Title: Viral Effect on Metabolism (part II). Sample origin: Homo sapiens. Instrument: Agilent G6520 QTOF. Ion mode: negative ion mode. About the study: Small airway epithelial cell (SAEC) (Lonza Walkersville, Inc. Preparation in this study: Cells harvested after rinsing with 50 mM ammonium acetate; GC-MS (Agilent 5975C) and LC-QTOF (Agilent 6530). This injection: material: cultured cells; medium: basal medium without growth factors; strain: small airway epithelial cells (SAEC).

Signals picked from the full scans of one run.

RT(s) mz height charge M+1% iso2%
723 488.280 1.6e3 - - -
723 165.025 1.4e3 - - -
723 399.144 1.2e3 - - -
723 291.100 1.1e3 - - -
724 289.074 1.9e3 - - -
724 511.321 1.8e3 - - -
724 261.058 1.6e3 - - -
724 513.292 1.6e3 - - -
724 516.290 1.1e3 - - -
724 502.254 1.0e3 - - -
725 308.099 1.7e3 - - -
725 173.957 1.3e3 - - -
725 211.067 1.1e3 - - -
725 177.986 8.9e2 - - -
726 308.101 1.5e3 - - -
726 517.284 1.5e3 - - -
726 192.957 1.1e3 - - -
726 258.922 9.7e2 - - -
727 345.087 1.9e3 - - -
727 232.917 1.1e3 - - -
727 194.984 1.0e3 - - -
728 515.292 2.2e3 - - -
728 488.276 1.3e3 - - -
728 529.287 1.3e3 - - -
728 286.101 1.1e3 - - -
729 132.936 1.8e3 - - -
729 394.975 9.0e2 - - -
730 497.277 1.1e3 - - -
731 495.281 9.3e2 - - -
732 325.021 1.9e3 - - -
732 246.901 1.1e3 - - -
732 262.873 9.5e2 - - -
733 253.068 1.1e3 - - -
734 248.051 1.1e3 - - -
734 605.998 9.3e2 - - -
735 304.170 1.3e3 - - -
735 366.843 1.1e3 - - -
736 174.059 2.0e3 - - -
736 180.993 1.7e3 - - -
736 196.992 1.3e3 - - -
736 475.298 1.1e3 - - -
736 261.057 9.6e2 - - -
737 414.250 1.4e3 - - -
737 206.914 1.3e3 - - -
737 220.065 1.3e3 - - -
737 248.048 1.1e3 - - -
737 446.257 9.7e2 - - -
737 501.271 9.6e2 - - -
738 255.027 1.7e3 - - -
739 347.214 9.9e2 - - -
740 435.288 1.7e3 - - -
740 271.084 1.1e3 - - -
740 637.343 9.6e2 - - -
742 269.044 1.1e3 - - -
743 635.361 1.4e3 - - -
743 262.877 1.1e3 - - -
743 317.094 9.2e2 - - -
743 538.325 8.8e2 - - -
745 326.851 2.2e3 - - -
746 196.995 9.4e2 - - -
747 347.211 1.2e3 - - -
747 235.179 1.2e3 - - -
747 475.294 1.1e3 - - -
747 253.067 1.1e3 - - -
748 474.268 1.1e3 - - -
748 114.926 1.0e3 - - -
748 342.825 9.4e2 - - -
749 435.284 1.8e3 - - -
749 318.147 9.5e2 - - -
749 174.954 9.4e2 - - -
750 260.880 1.8e3 - - -
750 206.913 1.2e3 - - -
750 501.267 1.1e3 - - -
750 222.893 8.8e2 - - -
751 228.931 1.7e3 - - -
751 417.269 1.3e3 - - -
751 275.106 1.3e3 - - -
751 261.127 1.2e3 - - -
751 755.456 9.2e2 - - -
752 463.283 1.6e3 - - -
752 513.289 1.2e3 - - -
752 583.342 1.1e3 - - -
752 530.964 9.4e2 - - -
753 199.170 1.3e3 - - -
754 503.278 1.4e3 - - -
754 565.315 9.5e2 - - -
755 462.278 1.1e3 - - -
756 591.334 1.3e3 - - -
756 516.293 1.0e3 - - -
756 380.976 9.0e2 - - -
757 515.293 1.7e3 - - -
757 287.046 9.5e2 - - -
758 291.101 1.7e3 - - -
758 156.951 9.7e2 - - -
759 448.265 1.4e3 - - -
759 140.941 1.1e3 - - -
759 262.075 1.1e3 - - -
760 514.298 1.8e3 - - -
760 488.280 1.7e3 - - -
760 82.975 1.1e3 - - -
760 276.854 9.9e2 - - -
760 263.103 9.9e2 - - -
760 661.368 9.9e2 - - -
761 263.042 1.4e3 - - -
761 220.065 1.3e3 - - -
761 173.104 1.0e3 - - -
762 196.992 1.1e3 - - -
762 334.143 1.0e3 - - -
762 236.861 9.0e2 - - -
763 232.922 1.2e3 - - -
764 388.133 1.0e3 - - -
764 530.304 8.9e2 - - -
765 180.953 1.3e3 - - -
765 460.307 1.2e3 - - -
765 583.345 1.2e3 - - -
766 230.987 1.8e3 - - -
766 215.035 1.2e3 - - -
766 365.109 9.7e2 - - -
767 227.201 1.7e3 - - -
768 391.247 1.4e3 - - -
768 635.359 1.3e3 - - -
768 351.094 1.1e3 - - -
768 404.229 9.0e2 - - -
768 603.346 8.9e2 - - -
769 473.283 2.2e3 - - -
769 194.940 1.2e3 - - -
769 174.956 1.1e3 - - -
769 474.265 1.1e3 - - -
769 347.207 9.6e2 - - -
770 174.059 1.8e3 - - -
770 418.249 1.2e3 - - -
770 495.269 9.8e2 - - -
771 461.286 2.1e3 - - -
771 502.248 1.2e3 - - -
771 201.025 1.0e3 - - -
772 202.054 2.1e3 - - -
772 514.299 1.7e3 - - -
772 154.058 9.8e2 - - -
773 196.996 1.2e3 - - -
773 516.296 9.7e2 - - -
773 665.337 9.5e2 - - -
774 609.354 1.7e3 - - -
774 513.293 1.3e3 - - -
774 364.239 9.4e2 - - -
775 449.288 2.3e3 - - -
775 169.986 1.8e3 - - -
775 432.264 1.6e3 - - -
775 339.035 1.2e3 - - -
775 271.079 1.1e3 - - -
775 490.293 9.6e2 - - -
775 155.947 9.3e2 - - -
776 475.298 1.5e3 - - -
776 983.998 1.4e3 - - -
776 517.286 1.3e3 - - -
776 497.280 1.1e3 - - -
776 253.069 1.0e3 - - -
776 277.055 9.4e2 - - -
777 284.267 1.9e3 - - -
777 281.248 1.1e3 - - -
778 337.233 1.1e3 - - -
778 365.240 9.5e2 - - -
778 345.084 9.4e2 - - -
779 329.958 1.2e3 - - -
779 225.992 1.1e3 - - -
780 301.065 2.0e3 - - -
780 305.941 1.3e3 - - -
782 250.029 1.4e3 - - -
782 566.030 1.3e3 - - -
782 167.020 1.1e3 - - -
783 415.011 1.1e3 - - -
783 582.008 1.0e3 - - -
784 528.078 2.2e3 - - -
784 560.025 1.9e3 - - -
784 522.069 1.9e3 - - -
784 538.044 1.3e3 - - -
784 228.046 1.2e3 - - -
784 380.097 1.1e3 - - -
784 266.005 1.1e3 - - -
784 371.009 9.2e2 - - -
785 128.139 1.2e3 - - -
785 506.093 1.0e3 - - -
786 869.091 1.3e3 1 37 -
786 566.038 1.1e3 - - -
786 129.092 8.8e2 - - -
787 853.118 1.8e3 - - -
787 204.005 1.6e3 - - -
787 480.972 1.4e3 - - -
787 620.335 9.0e2 - - -
788 847.110 1.8e3 - - -
788 330.977 1.0e3 - - -
790 274.048 1.3e3 - - -
791 684.083 2.6e3 1 38 -
791 722.041 9.7e2 1 43 -
791 540.319 9.1e2 - - -
792 461.283 1.9e3 - - -
792 662.359 1.0e3 - - -
793 160.061 1.2e3 - - -
793 345.088 1.2e3 - - -
794 780.028 1.1e3 - - -
794 588.953 1.0e3 - - -
795 515.292 1.5e3 - - -
795 513.287 1.2e3 - - -
795 339.032 1.1e3 - - -
795 327.016 1.0e3 - - -
795 388.135 1.0e3 - - -
796 209.069 1.6e3 - - -
796 244.906 1.4e3 - - -
796 503.275 1.2e3 - - -
796 583.343 1.1e3 - - -
796 156.946 1.1e3 - - -
796 471.268 9.2e2 - - -
797 262.075 1.5e3 - - -
797 480.968 1.0e3 - - -
799 261.126 1.1e3 - - -
799 248.045 9.3e2 - - -
799 516.288 9.2e2 - - -
800 325.021 1.7e3 - - -
800 635.360 1.3e3 - - -
800 490.294 1.0e3 - - -
801 220.066 1.6e3 - - -
801 230.993 1.3e3 - - -
801 228.931 1.0e3 - - -
802 538.958 2.2e3 - - -
802 430.972 2.0e3 - - -
802 517.282 1.4e3 - - -
802 513.289 1.3e3 - - -
802 345.088 1.2e3 - - -
802 497.280 1.0e3 - - -
803 255.025 1.5e3 - - -
803 351.098 1.0e3 - - -
804 263.037 1.3e3 - - -
805 176.980 1.2e3 - - -
805 592.330 1.1e3 - - -
805 82.975 9.7e2 - - -
806 271.081 1.1e3 - - -
806 608.381 1.1e3 - - -
806 502.250 9.8e2 - - -
807 472.255 1.3e3 - - -
807 330.984 1.1e3 - - -
808 325.019 1.7e3 - - -
808 304.168 1.5e3 - - -
808 418.253 1.5e3 - - -
808 388.132 1.1e3 - - -
808 529.285 1.0e3 - - -
809 474.272 1.1e3 - - -
809 450.310 1.0e3 - - -
809 583.351 1.0e3 - - -
809 491.278 8.9e2 - - -
810 230.988 1.9e3 - - -
811 463.286 1.6e3 1 33 -
811 488.283 1.6e3 - - -
811 380.976 1.4e3 - - -
811 262.072 1.2e3 - - -
811 603.346 9.5e2 - - -
812 488.960 1.3e3 - - -
812 462.276 9.3e2 - - -
813 334.145 1.1e3 - - -
813 271.079 1.1e3 - - -
813 134.971 9.1e2 - - -
814 490.290 9.1e2 - - -
815 533.260 1.0e3 - - -
816 194.939 1.2e3 - - -
816 78.959 9.0e2 - - -
816 665.330 8.9e2 - - -
817 414.253 1.6e3 - - -
817 168.036 1.4e3 - - -
817 260.881 1.4e3 - - -
817 471.263 1.2e3 - - -
817 195.035 9.6e2 - - -
817 351.092 9.0e2 - - -
818 174.059 2.2e3 - - -
818 96.970 1.8e3 - - -
818 244.906 1.5e3 - - -
818 663.350 1.3e3 - - -
818 637.344 9.2e2 - - -
819 220.063 1.5e3 - - -
819 180.989 1.3e3 - - -
819 501.260 9.8e2 - - -
820 182.059 2.0e3 - - -
820 515.294 1.8e3 - - -
820 168.040 1.7e3 - - -
820 310.878 1.3e3 - - -
820 244.059 1.2e3 - - -
820 444.241 1.2e3 - - -
820 236.866 1.2e3 - - -
820 474.278 1.1e3 - - -
820 472.251 1.1e3 - - -
820 242.080 1.0e3 - - -
821 205.053 1.7e3 - - -
821 261.128 1.4e3 - - -
821 448.270 1.4e3 - - -
821 156.947 1.2e3 - - -
821 418.248 1.1e3 - - -
822 202.054 2.4e3 - - -
822 489.281 2.4e3 - - -
822 220.065 1.7e3 - - -
822 330.981 1.3e3 - - -
823 503.278 1.2e3 - - -
823 497.275 1.1e3 - - -
823 94.980 9.2e2 - - -
824 432.265 1.7e3 - - -
824 263.039 1.6e3 - - -
824 275.105 1.5e3 - - -
824 248.050 8.8e2 - - -
825 450.307 1.1e3 - - -
827 365.234 1.4e3 - - -
827 501.265 1.1e3 - - -
827 130.994 1.1e3 - - -
827 490.295 9.9e2 - - -
827 755.455 9.2e2 - - -
827 499.281 9.1e2 - - -
828 271.014 1.4e3 - - -
828 488.277 1.3e3 - - -
828 330.985 1.0e3 - - -
828 404.231 9.9e2 - - -
828 215.036 9.3e2 - - -
829 326.851 1.2e3 - - -
829 444.250 9.2e2 - - -
829 511.287 8.9e2 - - -
830 132.995 1.5e3 - - -
830 280.985 1.4e3 - - -
830 516.291 1.0e3 - - -
830 565.318 9.8e2 - - -
830 462.269 9.4e2 - - -
830 477.318 9.1e2 - - -
830 529.279 9.0e2 - - -
830 460.296 9.0e2 - - -
831 61.989 1.5e3 - - -
831 180.990 1.4e3 - - -
831 351.095 1.2e3 - - -
831 460.303 1.1e3 - - -
831 592.334 1.0e3 - - -
832 176.982 8.9e2 - - -
833 476.332 2.3e3 - - -
833 194.943 1.2e3 - - -
833 210.914 1.1e3 - - -
833 505.268 1.0e3 - - -
833 624.405 1.0e3 - - -
833 347.215 1.0e3 - - -
833 318.261 1.0e3 - - -
834 472.258 1.1e3 - - -
834 132.999 1.1e3 - - -
834 114.925 9.7e2 - - -
834 419.251 9.2e2 - - -
835 140.942 9.6e2 - - -
835 661.368 9.0e2 - - -
835 276.854 8.9e2 - - -
836 435.285 2.5e3 - - -
837 497.276 1.1e3 - - -
837 592.326 1.0e3 - - -
837 621.353 9.1e2 - - -
838 461.286 2.4e3 - - -
838 418.250 1.2e3 - - -
838 540.313 9.0e2 - - -
839 274.052 1.8e3 - - -
839 608.382 1.2e3 - - -
840 205.053 1.6e3 - - -
841 503.278 1.3e3 - - -
841 406.244 9.9e2 - - -
842 274.103 2.2e3 - - -
842 196.994 1.9e3 - - -
842 591.335 1.8e3 - - -
842 391.246 1.4e3 - - -
842 192.070 1.3e3 - - -
842 280.983 1.3e3 - - -
842 445.274 1.1e3 - - -
842 72.970 1.1e3 - - -
842 662.371 9.3e2 - - -
842 409.275 8.8e2 - - -
843 463.289 1.8e3 - - -
843 417.269 1.6e3 - - -
843 475.299 1.5e3 - - -
843 60.994 1.4e3 - - -
843 347.211 1.3e3 - - -
843 263.101 1.1e3 - - -
843 271.076 1.1e3 - - -
843 485.254 9.5e2 - - -
844 565.319 9.8e2 - - -
844 462.277 8.8e2 - - -
845 334.144 1.1e3 - - -
846 291.102 1.8e3 - - -
846 488.284 1.4e3 - - -
847 236.861 1.5e3 - - -
848 375.179 9.9e2 - - -
849 470.254 1.5e3 - - -
849 263.040 1.5e3 - - -
849 450.304 1.3e3 - - -
849 345.091 1.2e3 - - -
849 210.916 9.9e2 - - -
849 361.189 9.8e2 - - -
850 262.075 1.2e3 - - -
850 477.319 1.0e3 - - -
850 388.134 9.4e2 - - -
851 609.354 1.5e3 - - -
851 583.345 1.2e3 - - -
851 351.096 1.1e3 - - -
851 444.249 9.7e2 - - -
852 156.944 1.2e3 - - -
852 155.947 1.1e3 - - -
852 199.170 8.9e2 - - -
